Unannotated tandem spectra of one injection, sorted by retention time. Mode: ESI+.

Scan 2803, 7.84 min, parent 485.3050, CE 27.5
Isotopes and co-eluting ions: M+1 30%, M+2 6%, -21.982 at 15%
**++++, above 50% of base peak** 80.9485,97.0066,102.0919,164.9206
**+++, 15-50%** 90.9773,102.0079,107.9674,128.9538,130.1462,132.0615,146.0608,205.8473,220.0337,353.3222,356.2309,364.9586,371.9053

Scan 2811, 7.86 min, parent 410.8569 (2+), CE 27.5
**++++, above 50% of base peak** 80.9486,216.9231
**+++, 15-50%** 66.4475,90.9773,158.9644,206.8945,226.9522,327.0784,369.1251
**++, 4-15%** 66.4495,97.0079,117.7939,339.2334,354.2574,355.2276,396.2977,803.8867,817.1084

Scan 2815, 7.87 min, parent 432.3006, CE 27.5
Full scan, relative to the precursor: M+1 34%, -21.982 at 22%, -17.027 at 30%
**++++, above 50% of base peak** 432.3008
**+++, 15-50%** 66.0157,417.2771
**++, 4-15%** 66.0138,90.9774,97.0070,158.9645
**+, below 4%** 80.9486,89.0604,133.0862,159.9678,164.8179,164.9213,199.9824,226.9516,227.9558,243.1360,306.8524

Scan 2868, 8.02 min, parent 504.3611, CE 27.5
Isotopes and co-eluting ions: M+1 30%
**++++, above 50% of base peak** 232.9081,347.1779
**+++, 15-50%** 96.9225,97.0063,164.9209,300.8959,403.2406,407.2343
**++, 4-15%** 54.9130,55.0012,60.0817,93.0386,121.1232,128.8570,189.2327,242.9261,340.1139

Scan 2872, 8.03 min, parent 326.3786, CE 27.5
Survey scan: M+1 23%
**++++, above 50% of base peak** 98.9848,326.3787
**++, 4-15%** 159.0421,174.9927
**+, below 4%** 59.0500,80.9486,97.0062,116.9950,117.0916,235.0500

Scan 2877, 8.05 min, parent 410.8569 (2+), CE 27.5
**++++, above 50% of base peak** 80.9485,216.9230
**+++, 15-50%** 66.4218,90.9772,158.9644,206.8941,327.0786,369.1251
**++, 4-15%** 66.4196,66.4232,97.0055,97.0082,148.9358,226.9518,343.1322,688.3970,715.5846,789.4772

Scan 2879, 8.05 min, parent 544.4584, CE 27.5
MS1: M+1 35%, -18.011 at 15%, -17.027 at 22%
**++++, above 50% of base peak** 97.0072
**+++, 15-50%** 80.0315,90.9773,103.0412,232.9100,240.1405,290.8668,325.3459,412.3777,451.0211,481.9823

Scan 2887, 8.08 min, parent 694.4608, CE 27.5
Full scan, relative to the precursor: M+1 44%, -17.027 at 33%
**++++, above 50% of base peak** 565.3086,621.3717
**+++, 15-50%** 97.0085,218.9203,226.9520,415.2047,491.2351,509.2464,547.2981,603.3624,659.4227,677.4352
**++, 4-15%** 97.0053,203.1434,453.1823,471.2676,495.2671,625.3624

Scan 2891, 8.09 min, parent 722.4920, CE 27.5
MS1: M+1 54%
**++++, above 50% of base peak** 565.3088,621.3719
**+++, 15-50%** 66.0608,97.0080,415.2034,491.2351,509.2469,547.2983,603.3610,677.4327
**++, 4-15%** 203.2057,399.2524,453.1822,471.2666,495.2689,551.3259,625.3640,659.4223

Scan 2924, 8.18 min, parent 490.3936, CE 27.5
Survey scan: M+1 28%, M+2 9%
**++++, above 50% of base peak** 82.9457,90.9773,97.0075,158.9641,218.9203,226.9516
**+++, 15-50%** 306.8517,307.2122,485.7443
**++, 4-15%** 89.0603,128.0363,238.7873,282.9971,305.8321,380.8058,393.3560

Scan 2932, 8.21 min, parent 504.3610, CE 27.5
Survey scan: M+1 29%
**++++, above 50% of base peak** 232.9085,347.1771
**+++, 15-50%** 96.9225,97.0057,97.0091,164.9210,300.8961,403.2404,407.2358
**++, 4-15%** 50.9491,59.9057,199.9227,291.1160,297.9901,339.0839,379.9925,432.9688,462.3091

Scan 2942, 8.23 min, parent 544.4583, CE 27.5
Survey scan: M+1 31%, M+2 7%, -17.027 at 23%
**++++, above 50% of base peak** 97.0063
**+++, 15-50%** 67.0344,80.9486,90.9773,101.0995,141.0245,190.1992,272.9444,280.0429,446.2924

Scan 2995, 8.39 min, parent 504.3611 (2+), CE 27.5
**++++, above 50% of base peak** 232.9086,300.8957,347.1776
**+++, 15-50%** 96.9223,97.0062,164.9210,232.8971,403.2407,463.2976
**++, 4-15%** 74.2070,82.2781,103.0393,148.0685,291.1142,375.4518,407.2344,672.5219,933.3588

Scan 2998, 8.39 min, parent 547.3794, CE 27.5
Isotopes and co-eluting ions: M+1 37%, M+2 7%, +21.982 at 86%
**++++, above 50% of base peak** 341.2116
**++, 4-15%** 80.9485,97.0072,216.9230,401.2690
**+, below 4%** 90.9773,120.9959,158.9644,206.8938,226.9521,257.1542,299.2011

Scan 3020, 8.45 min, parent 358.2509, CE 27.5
**++++, above 50% of base peak** 91.0549,164.9209,215.0833
**+++, 15-50%** 96.9224,97.0078,149.0235,175.0160,222.8796,232.9079,275.1411
**++, 4-15%** 76.9350,90.0415,98.0377,107.9673,131.0060,180.8346,186.2410,282.9178

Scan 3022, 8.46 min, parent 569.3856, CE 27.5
**++++, above 50% of base peak** 569.3881
**++, 4-15%** 97.0070,511.3222,513.3369
**+, below 4%** 56.9274,62.8842,90.9773,107.0981,204.7951,311.0072,332.0137,355.2424,401.1979,457.2746,503.7506

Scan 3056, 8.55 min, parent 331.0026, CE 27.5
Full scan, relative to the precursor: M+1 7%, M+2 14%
**++++, above 50% of base peak** 98.9847
**+++, 15-50%** 159.0420
**++, 4-15%** 80.9485,97.0076,176.9895,215.0836
**+, below 4%** 100.9890,116.9952,127.8451,174.9926,178.9024,204.9137,237.0470,273.1084,286.0391,290.8052,320.0905

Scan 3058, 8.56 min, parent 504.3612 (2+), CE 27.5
**++++, above 50% of base peak** 232.9083,300.8952,347.1774
**+++, 15-50%** 96.9224,97.0078,164.9206,232.8970,403.2408,407.2344,459.3026,463.2984
**++, 4-15%** 104.4895,118.4983,130.3759,315.2312,443.3117,455.7822,459.3647

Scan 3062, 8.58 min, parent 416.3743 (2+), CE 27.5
**++++, above 50% of base peak** 65.6267
**+++, 15-50%** 65.6248,96.9225,97.0055,97.0090,164.9209,222.8794,232.9086
**++, 4-15%** 80.9487,82.9457,91.4471,104.2051,220.9353,254.6823,280.8383,280.9630,370.1286,645.2853

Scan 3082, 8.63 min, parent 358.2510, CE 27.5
**++++, above 50% of base peak** 91.0549,97.0066,164.9208,215.0836,222.8795
**+++, 15-50%** 96.9223,149.0237,159.0208,209.0812,232.9079,275.1413
**++, 4-15%** 64.0751,71.0199,216.8646

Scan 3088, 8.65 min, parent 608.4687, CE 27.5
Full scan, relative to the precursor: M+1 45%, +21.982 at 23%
**++++, above 50% of base peak** 506.3640
**+++, 15-50%** 460.3215,488.3527,548.4102
**++, 4-15%** 97.0065,200.9525,462.3388,562.4276,580.4360
**+, below 4%** 50.9028,80.9488,89.0604,90.9772,161.1773,218.9199,220.2796,386.4529,489.4174

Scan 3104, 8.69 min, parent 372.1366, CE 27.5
**++++, above 50% of base peak** 82.9456,90.9774,97.0081,98.9846,129.0551,147.0654,174.9927,327.0788
**+++, 15-50%** 55.8921,57.0708,57.9259,71.0863,91.0582,107.9674,111.0447,130.0581,159.0419,167.1728

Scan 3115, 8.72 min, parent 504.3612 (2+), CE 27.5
**++++, above 50% of base peak** 232.9084,300.8957,347.1777,403.2402
**+++, 15-50%** 96.9224,97.0056,97.0089,164.9207,232.8970,407.2347
**++, 4-15%** 104.0356,116.0376,128.9539,459.3018,463.2987,544.1566,833.5967,927.6280

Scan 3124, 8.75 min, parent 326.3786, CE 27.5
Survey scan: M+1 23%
**++++, above 50% of base peak** 326.3787
**+++, 15-50%** 98.9848
**++, 4-15%** 59.0500,65.8860,159.0420,174.9925
**+, below 4%** 62.9825,65.8880,88.0764,97.0078,116.9951,117.0915,153.0699,164.9209,172.2064,233.0366,235.0500,255.3087

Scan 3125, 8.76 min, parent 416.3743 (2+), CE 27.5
**++++, above 50% of base peak** 65.6357
**+++, 15-50%** 65.6376,97.0079,164.9211,222.8798
**++, 4-15%** 96.9226,102.1285,144.9279,155.0606,175.2151,201.2992,232.9082,238.9540,280.8386,290.8672,378.9965,622.8374,691.3109

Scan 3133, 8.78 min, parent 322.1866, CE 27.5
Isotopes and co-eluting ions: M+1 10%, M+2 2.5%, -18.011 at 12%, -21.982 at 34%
**++++, above 50% of base peak** 80.9485,89.0602,97.0079,128.9538,157.0499,187.0969
**+++, 15-50%** 82.9583,87.0447,90.9770,111.0444,121.0924,161.1645,171.1893,194.0286

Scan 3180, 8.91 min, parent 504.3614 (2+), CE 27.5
**++++, above 50% of base peak** 232.9084,300.8958,347.1779,403.2407
**+++, 15-50%** 96.9225,97.0083,164.9211,232.8969,407.2353,459.3036
**++, 4-15%** 115.2321,120.1376,139.8715,242.9254,253.3465,361.3610,463.2972,729.7729

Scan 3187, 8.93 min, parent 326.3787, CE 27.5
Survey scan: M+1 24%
**++++, above 50% of base peak** 326.3787
**+++, 15-50%** 98.9847
**++, 4-15%** 97.0065,159.0420,174.9925
**+, below 4%** 59.0499,80.9486,88.0763,97.0099,101.0967,117.0914,172.2064,226.0594,233.0366,235.0501,310.8592

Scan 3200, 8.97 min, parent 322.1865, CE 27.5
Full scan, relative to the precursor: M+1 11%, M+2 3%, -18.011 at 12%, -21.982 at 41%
**++++, above 50% of base peak** 87.0446,97.0063,128.9537,187.0967
**+++, 15-50%** 60.0276,143.0708,147.9983,159.0330

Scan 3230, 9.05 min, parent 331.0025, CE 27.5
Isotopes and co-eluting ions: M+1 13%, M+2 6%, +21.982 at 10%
**++++, above 50% of base peak** 98.9848
**+++, 15-50%** 159.0420
**++, 4-15%** 80.9486,174.9925,176.9895
**+, below 4%** 90.9774,97.0070,100.9889,102.9467,103.1107,204.9137,215.0831,259.1184,309.9848

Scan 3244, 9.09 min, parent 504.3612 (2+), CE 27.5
**++++, above 50% of base peak** 151.0968,232.9084,347.1771
**+++, 15-50%** 89.0603,96.9224,97.0061,164.9208,232.8973,300.8954,403.2410,407.2357
**++, 4-15%** 71.0862,97.0095,128.9538,133.0862,448.8689,459.3032,463.2973

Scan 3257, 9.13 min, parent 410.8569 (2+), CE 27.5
**++++, above 50% of base peak** 80.9486,216.9231
**+++, 15-50%** 66.2812,90.9773,158.9641,206.8943,327.0790,369.1259
**++, 4-15%** 66.2832,79.8555,97.0064,97.0093,164.9208,226.9518,304.5778,343.1323,429.1822,710.1440

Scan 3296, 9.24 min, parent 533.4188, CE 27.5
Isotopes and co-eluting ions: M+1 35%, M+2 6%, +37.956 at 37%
**++++, above 50% of base peak** 533.4183
**+++, 15-50%** 97.0077
**++, 4-15%** 65.9878,86.1135,121.9480,178.9932,194.8073,283.2280,290.1105,353.2621,497.7717,503.9476

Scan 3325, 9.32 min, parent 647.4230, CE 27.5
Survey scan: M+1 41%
**++++, above 50% of base peak** 647.4235
**++, 4-15%** 423.1729,479.2360
**+, below 4%** 71.9338,71.9360,97.0072,105.8579,109.1248,232.9093,277.9523,367.1093,379.3005,402.9001,403.9062,471.9265,535.2979,539.2955,600.4811

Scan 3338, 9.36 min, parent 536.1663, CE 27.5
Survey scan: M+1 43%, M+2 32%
**++++, above 50% of base peak** 299.0622
**+++, 15-50%** 91.0580,167.0558,341.1090,415.0371
**++, 4-15%** 73.0475,97.0074,133.1048,149.0452,209.1027,223.0646,239.0953,281.0500,344.9763,359.0287,359.1198,419.0861
**+, below 4%** 475.0938

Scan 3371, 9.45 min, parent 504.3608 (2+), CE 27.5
**++++, above 50% of base peak** 232.9085,300.8956,347.1774
**+++, 15-50%** 96.9223,97.0081,128.9538,167.0562,232.8970,299.0621,300.0626,403.2408,407.2343,459.3043,463.2984
**++, 4-15%** 80.9487,151.0966,164.9208,345.5326

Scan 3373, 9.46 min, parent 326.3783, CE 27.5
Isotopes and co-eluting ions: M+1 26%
**++++, above 50% of base peak** 326.3785
**+++, 15-50%** 98.9847
**++, 4-15%** 59.0500,159.0420,174.9924
**+, below 4%** 80.9485,82.9456,88.0763,89.0603,97.0060,117.0914,131.0587,198.1060,233.0365,235.0506,275.9331

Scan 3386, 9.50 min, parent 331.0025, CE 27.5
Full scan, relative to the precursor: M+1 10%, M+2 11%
**++++, above 50% of base peak** 98.9848
**+++, 15-50%** 65.8877,159.0420
**++, 4-15%** 65.8858,80.9486,97.0090,174.9925,176.9895,215.0837
**+, below 4%** 90.9772,97.0057,116.9952,159.0209,216.0865,237.0474,275.1430,308.9294

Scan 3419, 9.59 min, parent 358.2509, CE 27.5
**++++, above 50% of base peak** 91.0549,97.0080,149.0236,164.9209,215.0836,222.8804
**+++, 15-50%** 96.9223,97.0051,159.0207,271.1470,275.1410,331.2029
**++, 4-15%** 90.9770,140.1010,232.0814,233.8458,281.2183,297.7753

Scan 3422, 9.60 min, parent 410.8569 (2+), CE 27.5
**++++, above 50% of base peak** 80.9486,216.9231
**+++, 15-50%** 65.8792,90.9773,97.0067,158.9642,206.8941,327.0785,369.1255
**++, 4-15%** 65.8773,90.3189,102.3808,148.9356,154.9123,202.3948,226.9521,271.4030,773.0523

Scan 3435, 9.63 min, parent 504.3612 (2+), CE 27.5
**++++, above 50% of base peak** 232.9081,300.8959,347.1776,403.2410
**+++, 15-50%** 96.9224,97.0078,167.0559,232.8976,299.0620,300.0622,463.2997
**++, 4-15%** 128.9536,164.9212,222.5724,370.7403,407.2341,459.3027,881.0541

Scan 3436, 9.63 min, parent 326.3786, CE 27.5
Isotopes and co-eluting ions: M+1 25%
**++++, above 50% of base peak** 98.9848,326.3786
**++, 4-15%** 65.9475,159.0420,174.9925
**+, below 4%** 59.0500,65.9456,82.9455,88.0763,97.0066,116.9953,117.0916,121.0652,235.0497

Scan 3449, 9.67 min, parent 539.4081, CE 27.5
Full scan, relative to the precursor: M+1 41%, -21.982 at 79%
**++++, above 50% of base peak** 539.4084
**+++, 15-50%** 66.0894,300.0626
**++, 4-15%** 59.9342,66.0914,97.0076,167.0556,209.1024,299.0620,301.0603,302.0595,357.2043,418.0365
**+, below 4%** 66.0880,85.1043,91.0580,296.9247,347.9742

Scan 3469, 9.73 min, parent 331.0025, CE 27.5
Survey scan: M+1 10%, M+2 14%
**++++, above 50% of base peak** 98.9847
**+++, 15-50%** 159.0420
**++, 4-15%** 80.9486,97.0086,174.9925,176.9896,215.0838
**+, below 4%** 97.0053,100.9891,116.9952,159.0208,178.9019,235.0502,237.0466,269.9392

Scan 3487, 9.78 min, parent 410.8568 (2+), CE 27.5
**++++, above 50% of base peak** 80.9486,216.9231
**+++, 15-50%** 66.5342,90.9772,158.9644,206.8943,327.0784,369.1259
**++, 4-15%** 62.9826,66.5323,97.0063,97.0093,109.1016,149.9300,183.0910,226.9519,339.1906,739.7570

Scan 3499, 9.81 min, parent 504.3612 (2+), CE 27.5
**++++, above 50% of base peak** 232.9081,300.8957,347.1778,403.2402
**+++, 15-50%** 96.9223,97.0065,164.9207,232.8976,459.3017,463.2980
**++, 4-15%** 89.4225,142.3717,161.5388,368.8838,392.1994,407.2352,502.5432,533.9944

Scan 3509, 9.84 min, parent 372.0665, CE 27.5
**++++, above 50% of base peak** 82.9456,97.0072,98.9847,129.0549,147.0654,174.9925
**+++, 15-50%** 60.0817,90.9772,91.0581,107.9673,148.0688,327.0789
**++, 4-15%** 56.9010,105.1311

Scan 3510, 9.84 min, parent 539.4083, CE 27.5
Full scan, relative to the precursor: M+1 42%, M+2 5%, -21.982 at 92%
**++++, above 50% of base peak** 539.4077
**+++, 15-50%** 65.8878
**++, 4-15%** 59.9341,65.8859,97.0082,302.0595
**+, below 4%** 80.0754,90.9772,120.1265,127.0024,167.0557,196.0892,216.9227,239.1412,239.9808,300.0632,301.0603,357.2057

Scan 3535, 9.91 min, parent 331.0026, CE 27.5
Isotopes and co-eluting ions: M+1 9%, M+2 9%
**++++, above 50% of base peak** 98.9848
**+++, 15-50%** 159.0421
**++, 4-15%** 80.9485,174.9927,176.9898
**+, below 4%** 90.9772,97.0057,97.0087,100.9891,116.9950,118.9644,159.0212,178.9023,202.9864,215.0838,216.0874,237.0474,275.1414

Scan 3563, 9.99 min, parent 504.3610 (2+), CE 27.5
**++++, above 50% of base peak** 232.9084,300.8958,347.1775
**+++, 15-50%** 96.9224,97.0078,164.9210,232.8969,403.2396,407.2355,459.3022,463.2971
**++, 4-15%** 89.0603,194.6593,376.4696,669.9311,712.9539,746.9122,931.1572

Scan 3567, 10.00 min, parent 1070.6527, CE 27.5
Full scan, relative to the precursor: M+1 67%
**++++, above 50% of base peak** 90.9772,97.0082,158.9645,226.9517,513.2998
**+++, 15-50%** 82.9456,95.1149,138.8287,141.8198,170.1963,197.1736,325.6830,342.8458

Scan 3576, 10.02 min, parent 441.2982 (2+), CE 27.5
**++++, above 50% of base peak** 441.2986
**+++, 15-50%** 66.4205
**++, 4-15%** 66.4223,90.9774,97.0074,102.0919,123.1173,158.9644,216.1239,315.1566,334.7277
**+, below 4%** 64.5347,66.4184,66.4236,118.9720,144.7073,147.2461,715.6057

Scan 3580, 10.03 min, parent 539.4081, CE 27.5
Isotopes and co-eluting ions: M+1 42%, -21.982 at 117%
**++++, above 50% of base peak** 539.4084
**++, 4-15%** 59.9342,80.9487,97.0076,216.9232,299.0620
**+, below 4%** 73.8894,157.1285,168.1405,231.0405,316.3896,334.6918

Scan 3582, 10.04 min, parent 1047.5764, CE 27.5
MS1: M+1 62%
**++++, above 50% of base peak** 535.2831
**++, 4-15%** 90.9773,96.9226,97.0060,97.0087,158.9645,226.9518,576.3100,595.3386,757.7665
**+, below 4%** 74.0891,120.1612,260.8528,550.3811,569.2545,655.2694,674.9673,822.0926

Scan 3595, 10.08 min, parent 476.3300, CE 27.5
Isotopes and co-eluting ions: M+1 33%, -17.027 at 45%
**++++, above 50% of base peak** 347.1773
**+++, 15-50%** 66.0177,403.2415,407.2353
**++, 4-15%** 66.0196,80.9486,89.0603,97.0084,128.9541,291.1145,459.3018,463.2975
**+, below 4%** 90.9771,135.8597,309.8959,344.3261,425.1221,473.7382

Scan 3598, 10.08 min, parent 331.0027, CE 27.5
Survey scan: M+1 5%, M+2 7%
**++++, above 50% of base peak** 98.9848
**+++, 15-50%** 159.0420
**++, 4-15%** 80.9486,97.0064,174.9926,176.9898
**+, below 4%** 100.9890,116.9951,178.9021,204.9136,215.0836,216.0866,237.0470,252.9963

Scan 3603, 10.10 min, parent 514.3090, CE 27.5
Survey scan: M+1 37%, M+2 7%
**++++, above 50% of base peak** 514.3090
**++, 4-15%** 499.2849
**+, below 4%** 57.0707,65.0565,71.0861,89.0603,97.0052,97.0082,106.9512,133.0864,136.8725,203.9158,222.8789,289.8887,303.1208,347.7278,402.1776,458.2449

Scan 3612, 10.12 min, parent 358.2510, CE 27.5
**++++, above 50% of base peak** 91.0549,164.9210,215.0836
**+++, 15-50%** 96.9224,97.0057,97.0089,149.0238,159.0208,222.8794,232.9084
**++, 4-15%** 133.1486,140.1616,174.9926,212.0557,230.1936,237.1966,275.1411,280.2812

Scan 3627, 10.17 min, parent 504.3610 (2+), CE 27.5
**++++, above 50% of base peak** 232.9085,300.8961,347.1775
**+++, 15-50%** 96.9225,97.0057,97.0087,151.0969,232.8973,403.2405,407.2344
**++, 4-15%** 89.0605,127.6485,242.9265,316.9738,459.3025,768.2538,778.0834,967.7006

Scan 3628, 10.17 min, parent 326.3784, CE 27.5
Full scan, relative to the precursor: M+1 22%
**++++, above 50% of base peak** 326.3786
**+++, 15-50%** 98.9848
**++, 4-15%** 65.9464,65.9483,159.0420,174.9924
**+, below 4%** 59.0500,88.0765,97.0073,116.9953,117.0916,172.2064,235.0504

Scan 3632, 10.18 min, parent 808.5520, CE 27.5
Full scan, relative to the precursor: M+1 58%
**++++, above 50% of base peak** 233.1540,461.3061,541.3685
**+++, 15-50%** 216.9223,485.3067,559.3787
**++, 4-15%** 90.9772,97.0084,128.9539,226.9517,264.9292,352.8975,496.2983,679.4006,689.4564,717.4509,735.4622,773.5150

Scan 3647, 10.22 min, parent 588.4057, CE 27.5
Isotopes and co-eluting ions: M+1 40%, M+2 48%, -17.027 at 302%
**++++, above 50% of base peak** 97.0066,515.3173,571.3781
**+++, 15-50%** 57.0708,109.9945,149.0963,208.8811,248.8826,258.7237,343.0922,351.2307,403.1896,458.3669,459.2545,475.8835,515.3491,537.4083,552.9847

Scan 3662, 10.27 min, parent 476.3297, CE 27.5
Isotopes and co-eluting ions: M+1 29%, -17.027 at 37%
**++++, above 50% of base peak** 347.1774
**+++, 15-50%** 291.1144,403.2400,407.2348
**++, 4-15%** 89.0604,97.0079,128.9540,133.0862,222.8789,351.1738,459.3008
**+, below 4%** 122.0385,164.9211,214.8795,217.9162,351.2595,440.9233,461.1716

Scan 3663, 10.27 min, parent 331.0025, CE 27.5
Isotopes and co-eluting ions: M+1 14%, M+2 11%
**++++, above 50% of base peak** 98.9848
**+++, 15-50%** 159.0421
**++, 4-15%** 80.9485,97.0082,159.0208,174.9928,176.9898
**+, below 4%** 100.9888,143.8637,178.9015,204.9137,215.0833,229.2778,237.0469,275.1410

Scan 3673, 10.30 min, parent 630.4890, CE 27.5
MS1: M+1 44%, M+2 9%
**++++, above 50% of base peak** 57.0707
**+++, 15-50%** 165.0914,232.9085,281.1902,290.8671,300.8953,392.3080
**++, 4-15%** 97.0058,97.0090,151.0757,164.9203,204.8511,221.1543,225.1277,232.8979,358.8547,449.4538,610.3259

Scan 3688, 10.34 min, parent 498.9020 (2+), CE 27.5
**++++, above 50% of base peak** 158.9644,226.9519
**+++, 15-50%** 90.9773
**+, below 4%** 89.0603,97.0060,97.0091,105.0704

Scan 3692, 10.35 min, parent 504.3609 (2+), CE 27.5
**++++, above 50% of base peak** 151.0966,232.9090,300.8957,347.1776,403.2410
**+++, 15-50%** 89.0604,96.9226,97.0068,133.0864,232.8974,407.2353,463.2967
**++, 4-15%** 80.9486,211.0648,242.9267,270.8023,459.3033,725.9147

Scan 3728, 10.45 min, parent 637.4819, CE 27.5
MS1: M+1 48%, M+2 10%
**++++, above 50% of base peak** 637.4820
**+++, 15-50%** 97.0063
**++, 4-15%** 89.0603,97.0092,193.9480,230.7330,230.8902,258.9040,310.3114,311.2591,327.2292,334.6600,390.4421,404.8661,532.1552,534.2979,581.2427,614.4305

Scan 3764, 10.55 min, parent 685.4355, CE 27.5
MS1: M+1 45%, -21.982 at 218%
**++++, above 50% of base peak** 685.4373
**+, below 4%** 685.3140,685.5349,685.5596

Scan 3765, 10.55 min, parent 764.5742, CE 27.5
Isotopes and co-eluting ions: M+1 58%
**++++, above 50% of base peak** 102.1283
**++, 4-15%** 60.0817

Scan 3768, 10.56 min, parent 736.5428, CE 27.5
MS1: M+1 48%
**++++, above 50% of base peak** 74.0972
**+, below 4%** 551.3293

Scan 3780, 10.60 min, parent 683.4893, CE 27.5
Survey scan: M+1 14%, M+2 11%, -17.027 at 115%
**++++, above 50% of base peak** 497.2736,498.2763,553.3367,554.3392,610.4019
**+++, 15-50%** 496.2702,609.3986,666.4648
**++, 4-15%** 97.0063,440.2077,441.2114,442.2125,552.3325,557.3328,558.3335,613.3964,614.3960,670.4571

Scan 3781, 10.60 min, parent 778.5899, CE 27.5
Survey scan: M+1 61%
**++++, above 50% of base peak** 116.1438
**++, 4-15%** 74.0972,115.1234
**+, below 4%** 72.0816

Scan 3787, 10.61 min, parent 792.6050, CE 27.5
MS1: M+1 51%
**++++, above 50% of base peak** 130.1594
**+, below 4%** 88.1127

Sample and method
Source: Homo sapiens
Instrument: Thermo Q Exactive Orbitrap
Treatment: adipogenic differentiation cocktail
Strain: TERT-hWA
Extract: hexane phase
Method: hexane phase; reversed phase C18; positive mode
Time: day 12
Material: Adipocyte spheroids
Dataset: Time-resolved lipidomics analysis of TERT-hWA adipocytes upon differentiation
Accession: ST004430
